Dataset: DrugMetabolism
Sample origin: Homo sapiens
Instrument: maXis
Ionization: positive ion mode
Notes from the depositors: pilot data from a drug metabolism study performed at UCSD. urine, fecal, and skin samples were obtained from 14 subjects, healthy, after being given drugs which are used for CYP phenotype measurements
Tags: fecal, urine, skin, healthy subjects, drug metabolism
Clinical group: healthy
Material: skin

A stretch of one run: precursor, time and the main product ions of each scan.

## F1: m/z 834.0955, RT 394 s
# +++ [over 33%]
830.057 795.542 679.462 621.414 563.374 505.338 447.295 389.254 331.221 302.206 273.188 244.163 215.145 186.122 175.129 157.098 117.087 115.071

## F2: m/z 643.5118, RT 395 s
# + [up to 8%]
641.569 641.500 641.426 580.981 483.385 366.398 365.239 263.199 224.164 183.106 177.111 175.133 146.114 143.075 139.145 95.080 81.037
# +++ [over 33%]
643.512

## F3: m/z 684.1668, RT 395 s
# ++ [8 to 33%]
682.562 680.553 483.351 255.275 204.154 186.122 157.120 108.082 100.076
# +++ [over 33%]
291.214 233.174 175.132 166.125 137.102 117.085 115.072 99.073 87.036

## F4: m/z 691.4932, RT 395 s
# ++ [8 to 33%]
505.355 302.200 273.194 264.186 255.154 99.078 87.036
# +++ [over 33%]
506.339 233.176 215.151 196.134 195.147 175.132 166.126 137.102 117.086 115.069 108.080

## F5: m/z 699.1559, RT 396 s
# ++ [8 to 33%]
496.834
# +++ [over 33%]
696.466 467.303 438.288 409.264 380.245 267.177 247.829 233.176 215.142 186.119 175.133 166.126 157.118 137.103 117.086 99.075 81.025

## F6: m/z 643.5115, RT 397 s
# + [up to 8%]
641.561 641.478 640.753 640.534 600.410 392.925 355.267 349.257 325.220 325.186 261.131 231.161 175.131 173.156 167.110 117.081 87.034
# +++ [over 33%]
643.513

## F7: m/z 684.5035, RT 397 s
# ++ [8 to 33%]
407.297 367.269 365.143 349.256 292.217 291.211 195.150 166.126 157.112 135.098 115.074 99.075 87.036
# +++ [over 33%]
233.177 175.130 137.103 117.087 108.081

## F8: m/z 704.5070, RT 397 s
# ++ [8 to 33%]
702.488 561.317 525.351 496.819 496.325 447.293 425.314 409.269 262.199 133.082 115.069 108.082
# +++ [over 33%]
365.134 233.174 175.130 166.124 117.086 99.075

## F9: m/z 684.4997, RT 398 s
# ++ [8 to 33%]
681.540 599.431 365.136 349.261 329.248 291.213 233.174 204.151 166.123 159.135 157.119 137.102 108.083 99.076 87.039
# +++ [over 33%]
175.129 117.086 115.070

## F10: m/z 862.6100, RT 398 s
# +++ [over 33%]
859.588 859.086 679.459 563.373 505.330 447.301 331.228 302.207 291.215 273.187 244.166 215.145 186.122 185.116 175.129 117.088 115.071 101.092

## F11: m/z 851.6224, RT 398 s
# ++ [8 to 33%]
367.268 291.716 291.214 262.197 224.168 204.152 195.148 166.127 159.136 157.120 137.102 115.071 108.081 101.091
# +++ [over 33%]
233.174 175.131 117.086 99.075

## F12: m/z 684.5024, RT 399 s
# ++ [8 to 33%]
599.443 403.249 366.148 291.217 262.189 215.158 195.146 166.125 157.118 137.103 115.071 101.090 99.074 87.038
# +++ [over 33%]
233.174 175.129 117.087 108.081

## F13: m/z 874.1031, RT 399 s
# + [up to 8%]
872.128 871.118 870.613 870.119 795.530 737.498 679.469 621.418 563.371 505.337 389.261 313.208 186.119 157.116 117.086
# ++ [8 to 33%]
872.594 871.623
# +++ [over 33%]
874.101

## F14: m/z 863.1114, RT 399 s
# +++ [over 33%]
859.589 859.082 795.546 679.461 621.411 563.379 505.340 447.293 389.249 302.206 273.186 244.164 233.175 215.142 186.122 175.130 117.087 99.075

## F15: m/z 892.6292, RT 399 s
# ++ [8 to 33%]
679.456 622.429 621.423 505.338 175.122 159.133 115.070
# +++ [over 33%]
863.621 862.605 795.541 737.508 389.264 302.210 273.185 244.164 233.173 215.144 186.125

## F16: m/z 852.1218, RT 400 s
# ++ [8 to 33%]
541.397 349.260 320.236 292.221 166.126 159.135 157.118 115.070 101.091 99.075
# +++ [over 33%]
291.216 262.194 233.174 204.153 175.131 137.103 117.086 108.081

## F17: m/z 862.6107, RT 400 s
# ++ [8 to 33%]
302.709
# +++ [over 33%]
859.582 859.079 858.577 737.503 679.464 505.334 447.299 302.207 273.183 244.165 233.172 215.143 186.123 175.131 157.101 117.087 101.092

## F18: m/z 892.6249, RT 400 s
# +++ [over 33%]
863.105 862.609 737.501 679.463 505.355 447.299 389.252 331.226 302.207 273.189 244.166 233.174 215.143 186.122 175.133 157.120 117.086 101.090

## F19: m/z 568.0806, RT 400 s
# ++ [8 to 33%]
566.573 565.565 283.287 282.275 266.994 224.171 176.132 166.124 157.119 137.105 115.072 99.074
# +++ [over 33%]
486.389 485.379 233.173 175.130 117.086 108.081

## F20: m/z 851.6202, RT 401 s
# ++ [8 to 33%]
425.307 349.259 320.238 291.714 195.145 166.126 157.120 115.070 108.081 101.090 99.074
# +++ [over 33%]
291.215 262.192 233.175 204.151 175.130 137.103 117.086

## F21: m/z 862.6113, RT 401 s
# +++ [over 33%]
859.583 859.080 858.579 737.499 621.427 563.380 505.337 389.253 331.225 302.205 273.186 244.166 233.173 215.144 186.121 175.132 157.120 117.086

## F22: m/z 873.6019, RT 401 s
# + [up to 8%]
862.606 795.533 679.459 621.415 564.376 563.385 505.340 389.255 309.274 273.190 215.143 186.125 175.130 157.121 117.087
# ++ [8 to 33%]
871.622 871.125
# +++ [over 33%]
873.601

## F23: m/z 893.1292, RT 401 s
# ++ [8 to 33%]
159.134
# +++ [over 33%]
863.111 862.613 737.500 621.428 563.380 505.342 447.302 418.297 331.228 302.206 273.185 244.166 233.174 215.142 186.122 175.131 117.087

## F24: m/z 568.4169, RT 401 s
# ++ [8 to 33%]
565.572 486.384 485.383 425.305 367.271 282.283 234.180 231.154 204.153 157.119 115.070 99.075
# +++ [over 33%]
233.174 175.130 166.125 137.103 117.087 108.081

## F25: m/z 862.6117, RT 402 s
# +++ [over 33%]
859.576 859.080 858.583 737.502 679.461 563.377 505.338 389.259 331.229 302.207 273.186 244.165 233.175 215.145 186.122 175.128 117.087 101.091

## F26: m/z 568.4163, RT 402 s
# ++ [8 to 33%]
485.388 412.361 349.260 310.316 291.214 233.174 215.167 204.153 166.122 157.118 115.068 101.091 99.073 87.038
# +++ [over 33%]
175.131 137.103 117.086 108.081

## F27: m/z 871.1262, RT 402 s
# ++ [8 to 33%]
795.550 737.504 679.458 621.416 563.385 447.288 389.252 273.185 175.130 159.133 157.100 137.103 117.089
# +++ [over 33%]
871.124 505.340 244.165 215.145 186.122

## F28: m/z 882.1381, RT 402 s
# ++ [8 to 33%]
367.268 329.244 320.237 195.142 159.136 101.088 99.077 87.039
# +++ [over 33%]
349.261 291.217 262.193 233.175 204.152 175.131 157.120 137.106 117.086 115.071

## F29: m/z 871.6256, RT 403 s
# ++ [8 to 33%]
795.560 737.499 679.458 621.417 563.373 505.360 447.289 389.249 331.225 302.205 273.188 264.179 233.173 215.144 175.131 117.085 101.093
# +++ [over 33%]
871.626

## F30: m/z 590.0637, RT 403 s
# + [up to 8%]
386.229 357.207 310.309 299.152 174.070 108.081 87.037
# ++ [8 to 33%]
447.293 290.153 251.813 244.165 233.176 175.131 175.069 117.087 99.075
# +++ [over 33%]
590.066 193.771

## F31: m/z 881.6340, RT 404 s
# ++ [8 to 33%]
879.578 407.303 349.260 320.240 291.722 166.127 159.135 115.070 108.080 99.075
# +++ [over 33%]
291.216 262.197 233.173 204.151 175.130 157.117 117.087 101.090

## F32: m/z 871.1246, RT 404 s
# ++ [8 to 33%]
868.657 863.619 853.584 737.498 679.455 621.422 563.377 534.365 505.348 447.295 389.257 302.210 244.162 215.142 186.124 175.128 157.118
# +++ [over 33%]
871.126

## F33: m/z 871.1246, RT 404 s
# ++ [8 to 33%]
863.123 862.605 795.535 737.495 680.461 679.459 621.419 564.383 563.379 505.343 447.290 389.257 273.184 244.165 186.123 175.130 157.119
# +++ [over 33%]
871.125

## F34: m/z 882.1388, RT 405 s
# ++ [8 to 33%]
880.596 407.300 378.281 349.253 320.236 251.183 204.149 159.133 157.119 137.104 115.072 108.080 101.089
# +++ [over 33%]
291.214 262.197 233.174 175.130 117.086

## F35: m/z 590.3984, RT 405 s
# + [up to 8%]
587.465 507.429 425.321 271.121 233.169 232.801 174.078
# ++ [8 to 33%]
262.136 234.113 232.109 193.766 186.122 166.125 159.134 157.120 127.108 117.084
# +++ [over 33%]
590.399

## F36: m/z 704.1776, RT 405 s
# ++ [8 to 33%]
483.359 467.810 365.139 291.215 286.854 247.829 233.172 215.153 195.146 157.120 115.071 101.092 87.038
# +++ [over 33%]
702.558 701.553 175.131 117.085 108.080

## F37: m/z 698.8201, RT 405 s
# +++ [over 33%]
525.856 467.307 447.295 438.785 409.768 389.249 305.868 273.185 267.176 247.831 244.166 215.137 186.121 175.128 157.113 117.085 99.074 87.039

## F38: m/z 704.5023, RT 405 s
# ++ [8 to 33%]
704.512 702.498 383.257 305.871 283.264 262.196 213.119 195.146 173.116 166.127 137.103 108.080
# +++ [over 33%]
702.555 701.555 365.135 233.172 175.130 117.088

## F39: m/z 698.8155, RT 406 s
# +++ [over 33%]
696.579 679.464 553.866 438.776 438.286 409.266 389.257 380.246 325.220 302.202 247.827 215.144 206.136 186.121 157.120 157.099 117.087 81.027

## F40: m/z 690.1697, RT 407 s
# ++ [8 to 33%]
563.374 505.334 429.288 235.160
# +++ [over 33%]
621.414 447.291 291.215 233.176 195.146 186.123 175.132 166.125 157.120 137.103 117.087 115.074 108.081 81.027

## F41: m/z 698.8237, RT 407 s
# +++ [over 33%]
696.515 617.452 563.384 545.351 505.327 496.328 467.311 447.298 438.288 409.270 380.246 325.221 298.881 248.168 244.164 233.172 215.151 117.085

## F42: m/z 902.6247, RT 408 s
# + [up to 8%]
899.958 795.530 622.420 563.385 523.912 506.362 389.254 345.225 337.187 299.074 235.150 215.147 175.127 117.085
# ++ [8 to 33%]
900.655 900.140 233.179
# +++ [over 33%]
902.622

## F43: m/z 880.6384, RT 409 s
# ++ [8 to 33%]
320.237 166.125 159.136 157.120 108.079 99.071 87.035
# +++ [over 33%]
349.260 291.216 262.198 233.175 204.151 195.149 175.130 137.102 117.086 115.070 101.093

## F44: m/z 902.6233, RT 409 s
# + [up to 8%]
901.121 900.162 899.629 899.143 854.574 737.497 679.442 554.376 302.698 301.711 273.188 233.180 233.038 206.142 186.123 157.114
# ++ [8 to 33%]
900.660
# +++ [over 33%]
902.617

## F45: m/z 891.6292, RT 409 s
# ++ [8 to 33%]
888.601 445.121 359.027 300.060 299.061 297.087 244.165 239.093 223.066 186.125 117.086
# +++ [over 33%]
888.098 887.596 429.088 371.101 356.070 355.072 273.186

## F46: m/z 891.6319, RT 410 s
# ++ [8 to 33%]
429.088 357.072 356.069 302.204 273.188 215.145 175.131
# +++ [over 33%]
888.600 888.100 887.597 445.122 371.102 355.071 331.226 299.065 244.165 186.123 117.088

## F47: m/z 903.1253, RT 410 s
# + [up to 8%]
901.438 900.721 900.641 899.630 680.455 563.378 505.376 447.295 389.259 360.250 273.186 233.175 206.139 175.133
# ++ [8 to 33%]
901.148 900.140
# +++ [over 33%]
903.123 901.616

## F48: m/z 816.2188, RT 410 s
# ++ [8 to 33%]
814.616 503.101 429.085 415.028 357.067 301.058 281.050 239.092 233.170 221.086 175.129 167.054 157.121 117.085 97.060
# +++ [over 33%]
356.069 355.069 299.063

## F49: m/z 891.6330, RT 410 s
# ++ [8 to 33%]
563.375 505.332 447.284 331.226 302.707
# +++ [over 33%]
888.602 888.102 887.594 621.422 371.099 355.067 302.207 273.187 244.166 233.173 215.143 175.131 117.087

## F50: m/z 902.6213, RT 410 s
# + [up to 8%]
901.113 899.628 899.133 795.542 737.496 621.421 563.375 505.338 447.295 302.213 233.178 215.143 186.121 157.101 117.089
# ++ [8 to 33%]
900.645 900.147
# +++ [over 33%]
902.623

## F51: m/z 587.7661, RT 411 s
# ++ [8 to 33%]
515.032 350.261 349.254 291.226 204.151 176.137 157.122 146.102 116.078 101.096 99.073 87.039
# +++ [over 33%]
233.171 175.130 166.123 137.104 117.088 108.080

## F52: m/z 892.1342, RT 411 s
# ++ [8 to 33%]
888.596 360.255 101.090
# +++ [over 33%]
888.106 795.543 679.462 621.419 563.376 447.300 331.229 302.208 273.186 244.166 233.171 215.146 186.122 175.129 117.085

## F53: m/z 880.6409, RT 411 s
# ++ [8 to 33%]
349.259 320.241 234.177 204.152 195.147 176.132 166.126 157.119 137.103 117.086 115.071 101.092 99.075
# +++ [over 33%]
291.217 262.193 233.175 175.130 108.080

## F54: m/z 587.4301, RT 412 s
# ++ [8 to 33%]
541.395 425.313 349.260 309.222 291.214 289.200 233.175 224.165 176.133 166.127 157.118 115.074
# +++ [over 33%]
175.130 137.103 117.087 108.080 99.075 87.039

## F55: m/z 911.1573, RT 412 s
# ++ [8 to 33%]
483.345 358.267 320.738 292.221 234.178 115.073 87.036
# +++ [over 33%]
349.259 291.216 262.195 233.175 204.152 175.130 157.119 117.087 108.080 101.090 99.075

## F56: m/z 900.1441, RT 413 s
# ++ [8 to 33%]
795.548 737.503 679.460 621.416 563.385 389.261 349.267 331.739 273.184 233.172 215.140 206.138 186.121 175.125 157.111 117.088 99.071
# +++ [over 33%]
900.147

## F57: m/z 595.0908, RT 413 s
# ++ [8 to 33%]
593.521 563.379 389.251 273.187 233.171 206.137 195.148 186.121 157.116 137.105 115.072 99.074 87.039
# +++ [over 33%]
447.287 175.131 166.125 117.087 108.080

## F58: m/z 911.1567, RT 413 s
# ++ [8 to 33%]
909.612 880.637 407.301 320.239 287.682 204.153 195.147 166.127 159.137 157.115 137.102 101.089 87.037
# +++ [over 33%]
291.218 262.195 233.175 175.131 117.086

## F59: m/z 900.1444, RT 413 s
# ++ [8 to 33%]
898.161 897.675 892.138 854.581 853.578 795.557 737.497 679.455 621.422 505.334 389.263 331.220 302.213 291.222 175.129 157.122 117.087
# +++ [over 33%]
900.150

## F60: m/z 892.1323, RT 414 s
# +++ [over 33%]
737.502 679.460 621.415 563.379 505.337 447.299 389.264 331.228 302.209 273.185 244.165 233.173 215.144 186.121 175.129 117.087 101.091 99.075
